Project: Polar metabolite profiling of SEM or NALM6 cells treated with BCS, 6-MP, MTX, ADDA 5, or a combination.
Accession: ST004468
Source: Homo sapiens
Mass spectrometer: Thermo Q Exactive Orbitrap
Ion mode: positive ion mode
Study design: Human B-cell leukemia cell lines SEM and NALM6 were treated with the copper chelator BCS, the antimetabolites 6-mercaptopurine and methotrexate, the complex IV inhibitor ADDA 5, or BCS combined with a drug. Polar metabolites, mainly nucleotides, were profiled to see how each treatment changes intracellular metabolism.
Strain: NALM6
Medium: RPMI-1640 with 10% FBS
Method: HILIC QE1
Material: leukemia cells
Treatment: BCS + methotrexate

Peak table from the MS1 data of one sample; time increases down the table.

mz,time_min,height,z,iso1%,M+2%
319.020,4.69,4.3e5,-,-,-
225.086,4.69,3.8e5,-,-,-
162.076,4.69,3.2e5,-,-,-
228.134,4.69,2.8e5,-,-,-
316.066,4.69,2.6e5,-,-,-
528.073,4.69,2.2e5,-,-,-
491.983,4.69,2.1e5,-,-,-
227.066,4.69,2.0e5,-,-,-
242.065,4.69,2.0e5,-,-,-
561.074,4.69,1.8e5,-,-,-
101.034,4.69,1.5e5,-,-,-
196.071,4.69,1.4e5,-,-,-
153.111,4.69,1.1e5,-,-,-
251.102,4.69,1.0e5,-,-,-
144.081,4.72,2.8e5,-,-,-
233.113,4.72,2.7e5,-,-,-
132.097,4.72,2.5e5,-,-,-
335.015,4.72,2.3e5,-,-,-
132.096,4.72,2.2e5,-,-,-
238.082,4.72,1.8e5,-,-,-
341.097,4.72,1.7e5,-,-,-
275.087,4.72,1.4e5,-,-,-
97.076,4.72,1.2e5,-,-,-
217.118,4.72,1.2e5,-,-,-
272.087,4.72,1.2e5,-,-,-
289.103,4.72,9.8e4,-,-,-
248.113,4.72,8.0e4,-,-,-
138.115,4.75,5.5e5,-,-,-
188.055,4.75,4.9e5,-,-,-
229.081,4.75,3.4e5,-,-,-
526.021,4.75,2.6e5,-,-,-
244.093,4.75,2.6e5,-,-,-
188.091,4.75,2.1e5,-,-,-
394.070,4.75,1.8e5,-,-,-
304.299,4.75,1.3e5,-,-,-
138.122,4.75,1.1e5,-,-,-
133.099,4.75,1.1e5,-,-,-
329.097,4.75,1.0e5,-,-,-
360.092,4.75,8.7e4,-,-,-
203.055,4.75,7.8e4,-,-,-
261.060,4.75,6.9e4,-,-,-
434.934,4.77,6.8e5,-,-,-
213.087,4.77,6.3e5,-,-,-
816.931,4.77,5.3e5,1,37,-
206.066,4.77,4.2e5,-,-,-
328.109,4.77,3.5e5,-,-,-
445.108,4.77,3.5e5,-,-,-
187.180,4.77,3.5e5,-,-,-
387.103,4.77,3.0e5,-,-,-
460.041,4.77,2.9e5,-,-,-
350.080,4.77,2.4e5,-,-,-
207.076,4.77,2.3e5,-,-,-
358.124,4.77,2.1e5,-,-,-
256.081,4.77,1.8e5,-,-,-
89.071,4.77,1.8e5,-,-,-
338.157,4.77,1.6e5,-,-,-
117.066,4.77,1.6e5,-,-,-
239.148,4.77,1.6e5,-,-,-
164.091,4.77,1.5e5,-,-,-
317.134,4.77,1.5e5,-,-,-
181.097,4.77,1.4e5,-,-,-
421.335,4.77,1.2e5,-,-,-
276.195,4.77,1.2e5,-,-,-
254.084,4.77,1.1e5,-,-,-
301.102,4.77,1.1e5,-,-,-
305.097,4.77,1.1e5,-,-,-
152.082,4.77,1.1e5,-,-,-
327.081,4.77,1.1e5,-,-,-
433.331,4.77,1.1e5,-,-,-
796.619,4.77,1.0e5,-,-,-
747.607,4.77,1.0e5,-,-,-
91.107,4.77,1.0e5,-,-,-
336.326,4.77,1.0e5,-,-,-
769.591,4.77,9.6e4,-,-,-
218.101,4.77,9.6e4,-,-,-
328.175,4.77,9.0e4,-,-,-
138.091,4.77,8.7e4,-,-,-
299.123,4.80,3.3e5,-,-,-
235.092,4.80,2.8e5,-,-,-
277.103,4.80,2.6e5,-,-,-
126.102,4.80,1.9e5,-,-,-
219.097,4.80,1.8e5,-,-,-
103.050,4.80,1.8e5,-,-,-
142.097,4.80,1.3e5,-,-,-
276.127,4.80,1.3e5,-,-,-
113.107,4.80,1.2e5,-,-,-
167.045,4.80,1.0e5,-,-,-
361.123,4.83,2.1e5,-,-,-
200.103,4.83,1.4e5,-,-,-
369.092,4.83,1.3e5,-,-,-
813.617,4.83,1.2e5,-,-,-
326.105,4.83,1.1e5,-,-,-
296.097,4.83,1.0e5,-,-,-
124.063,4.83,9.3e4,-,-,-
128.045,4.83,8.3e4,-,-,-
158.190,4.85,1.5e5,-,-,-
790.621,4.85,9.9e4,-,-,-
112.050,4.88,5.6e5,-,-,-
297.134,4.88,2.7e5,-,-,-
112.087,4.88,2.5e5,-,-,-
131.081,4.88,2.4e5,-,-,-
228.097,4.88,1.6e5,-,-,-
154.097,4.88,1.3e5,-,-,-
227.183,4.88,1.3e5,-,-,-
427.166,4.88,7.0e4,-,-,-
109.063,4.91,6.9e5,-,-,-
104.053,4.91,6.7e5,-,-,-
155.068,4.91,5.9e5,-,-,-
158.068,4.91,5.5e5,-,-,-
86.060,4.91,4.2e5,-,-,-
140.034,4.91,4.0e5,-,-,-
322.093,4.91,3.6e5,-,-,-
506.257,4.91,3.4e5,1,40,-
396.198,4.91,3.1e5,-,-,-
331.113,4.91,2.9e5,-,-,-
264.079,4.91,2.7e5,-,-,-
703.574,4.91,2.7e5,1,29,-
190.071,4.91,2.4e5,-,-,-
140.044,4.91,2.3e5,-,-,-
187.071,4.91,2.1e5,-,-,-
769.555,4.91,1.9e5,-,-,-
264.107,4.91,1.9e5,-,-,-
366.075,4.91,1.9e5,-,-,-
280.100,4.91,1.7e5,-,-,-
124.039,4.91,1.6e5,-,-,-
251.185,4.91,1.5e5,-,-,-
128.058,4.91,1.5e5,-,-,-
783.571,4.91,1.4e5,-,-,-
448.232,4.91,1.4e5,-,-,-
332.331,4.91,1.4e5,-,-,-
246.068,4.91,1.4e5,-,-,-
301.089,4.91,1.2e5,-,-,-
88.112,4.91,1.2e5,-,-,-
147.080,4.91,1.1e5,-,-,-
285.058,4.91,1.1e5,-,-,-
260.185,4.91,1.1e5,-,-,-
176.139,4.91,1.1e5,-,-,-
282.115,4.91,1.0e5,-,-,-
484.253,4.91,1.0e5,-,-,-
157.071,4.91,9.8e4,-,-,-
270.060,4.91,9.4e4,-,-,-
282.132,4.91,9.4e4,-,-,-
100.039,4.91,9.3e4,-,-,-
165.113,4.91,8.7e4,-,-,-
217.082,4.93,4.5e5,-,-,-
227.102,4.93,3.6e5,-,-,-
270.315,4.93,2.1e5,-,-,-
137.045,4.93,1.7e5,-,-,-
276.088,4.93,1.4e5,-,-,-
135.027,4.93,1.3e5,-,-,-
522.251,4.93,1.3e5,-,-,-
172.133,4.93,1.3e5,-,-,-
147.091,4.93,1.0e5,-,-,-
158.081,4.93,9.1e4,-,-,-
87.092,4.96,3.1e5,-,-,-
103.086,4.96,2.0e5,-,-,-
151.097,4.96,1.0e5,-,-,-
124.081,4.99,7.1e5,-,-,-
163.097,4.99,4.9e5,-,-,-
99.074,4.99,4.4e5,-,-,-
139.074,4.99,3.6e5,-,-,-
212.164,4.99,1.1e5,-,-,-
87.055,4.99,8.4e4,-,-,-
124.123,5.01,2.6e5,-,-,-
175.071,5.01,2.5e5,-,-,-
76.039,5.01,2.1e5,-,-,-
273.108,5.01,1.9e5,-,-,-
234.076,5.01,1.5e5,-,-,-
215.130,5.01,1.5e5,-,-,-
436.222,5.01,1.3e5,-,-,-
548.228,5.01,1.3e5,-,-,-
174.039,5.01,1.1e5,-,-,-
150.102,5.01,9.1e4,-,-,-
172.067,5.04,4.4e5,-,-,-
166.053,5.04,3.4e5,-,-,-
146.060,5.04,2.5e5,-,-,-
354.227,5.04,1.4e5,-,-,-
163.071,5.04,1.3e5,-,-,-
237.086,5.04,1.0e5,-,-,-
368.424,5.04,9.1e4,-,-,-
193.158,5.04,7.7e4,-,-,-
136.050,5.04,7.5e4,-,-,-
124.093,5.07,6.7e5,-,-,-
173.055,5.07,4.8e5,-,-,-
85.076,5.07,4.3e5,-,-,-
124.049,5.07,3.4e5,-,-,-
124.125,5.07,2.8e5,-,-,-
286.104,5.07,1.4e5,-,-,-
216.097,5.07,1.4e5,-,-,-
184.073,5.07,1.3e5,-,-,-
159.091,5.07,1.2e5,-,-,-
202.108,5.07,1.2e5,-,-,-
139.058,5.07,1.2e5,-,-,-
124.072,5.07,1.1e5,-,-,-
180.065,5.09,7.1e5,1,13,-
198.104,5.09,1.3e5,-,-,-
521.196,5.09,1.0e5,-,-,-
375.103,5.09,6.5e4,-,-,-
124.077,5.12,1.6e5,-,-,-
154.061,5.12,1.4e5,-,-,-
